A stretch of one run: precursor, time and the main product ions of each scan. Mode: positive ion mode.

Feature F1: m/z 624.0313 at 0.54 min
mz:477.987 int:4 / mz:540.004 int:11 / mz:558.015 int:4 / mz:622.029 int:100

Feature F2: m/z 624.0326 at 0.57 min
mz:393.969 int:3 / mz:475.992 int:3 / mz:477.987 int:6 / mz:540.004 int:12 / mz:558.013 int:4 / mz:622.029 int:100

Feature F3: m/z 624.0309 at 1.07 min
mz:393.969 int:3 / mz:477.987 int:5 / mz:540.005 int:13 / mz:558.015 int:4 / mz:622.028 int:100

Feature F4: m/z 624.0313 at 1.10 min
mz:393.969 int:3 / mz:477.987 int:5 / mz:540.004 int:12 / mz:558.014 int:4 / mz:622.029 int:100

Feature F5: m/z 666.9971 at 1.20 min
mz:112.046 int:3 / mz:152.052 int:3 / mz:270.932 int:3 / mz:290.926 int:3 / mz:356.970 int:4 / mz:393.971 int:4 / mz:395.964 int:5 / mz:455.986 int:4
mz:477.987 int:8 / mz:540.012 int:12 / mz:582.016 int:4 / mz:583.237 int:4 / mz:602.023 int:4 / mz:621.951 int:4 / mz:622.025 int:100 / mz:622.112 int:10
mz:623.027 int:18 / mz:647.986 int:3

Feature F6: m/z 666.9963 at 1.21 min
mz:125.013 int:4 / mz:335.166 int:3 / mz:343.968 int:4 / mz:452.063 int:4 / mz:468.928 int:3 / mz:472.845 int:3 / mz:475.986 int:5 / mz:477.759 int:4
mz:477.980 int:5 / mz:520.130 int:3 / mz:530.989 int:3 / mz:540.006 int:11 / mz:558.022 int:6 / mz:582.015 int:3 / mz:602.019 int:6 / mz:622.026 int:100
mz:623.030 int:16 / mz:628.477 int:4

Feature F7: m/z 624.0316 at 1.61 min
mz:393.970 int:4 / mz:477.988 int:5 / mz:540.004 int:12 / mz:558.015 int:4 / mz:622.029 int:100

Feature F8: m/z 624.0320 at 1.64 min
mz:393.970 int:4 / mz:477.988 int:4 / mz:540.004 int:12 / mz:558.014 int:4 / mz:622.029 int:100

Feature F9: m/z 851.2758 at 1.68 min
mz:102.053 int:14 / mz:110.071 int:17 / mz:120.081 int:100 / mz:121.083 int:23 / mz:129.102 int:95 / mz:136.074 int:16 / mz:143.117 int:18 / mz:155.083 int:17
mz:159.086 int:15 / mz:187.105 int:16 / mz:207.110 int:18 / mz:215.136 int:17 / mz:216.096 int:26 / mz:259.105 int:30 / mz:277.115 int:15 / mz:356.140 int:22
mz:630.916 int:16 / mz:716.947 int:16

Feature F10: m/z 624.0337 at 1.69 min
mz:393.969 int:3 / mz:477.988 int:5 / mz:540.006 int:11 / mz:558.015 int:4 / mz:622.030 int:100

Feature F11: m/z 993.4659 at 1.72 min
mz:110.071 int:35 / mz:119.049 int:22 / mz:120.080 int:62 / mz:129.101 int:100 / mz:136.075 int:45 / mz:138.053 int:30 / mz:159.092 int:56 / mz:171.112 int:22
mz:183.146 int:24 / mz:185.091 int:24 / mz:199.068 int:22 / mz:213.088 int:26 / mz:237.132 int:22 / mz:301.151 int:24 / mz:357.177 int:28 / mz:413.212 int:21
mz:774.950 int:26 / mz:812.764 int:22

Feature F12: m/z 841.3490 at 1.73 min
mz:110.072 int:46 / mz:120.080 int:59 / mz:129.101 int:100 / mz:130.050 int:28 / mz:136.077 int:45 / mz:141.104 int:28 / mz:159.090 int:59 / mz:169.096 int:27
mz:171.073 int:25 / mz:183.112 int:21 / mz:186.122 int:23 / mz:187.070 int:23 / mz:195.079 int:21 / mz:198.129 int:23 / mz:216.096 int:42 / mz:216.134 int:21
mz:222.120 int:21 / mz:286.140 int:32

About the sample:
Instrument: maXis
Sample: run type: blank; method: aqueous extract, maXis
Study: Human dataset
Tags: Human, Gastrointestinal tract
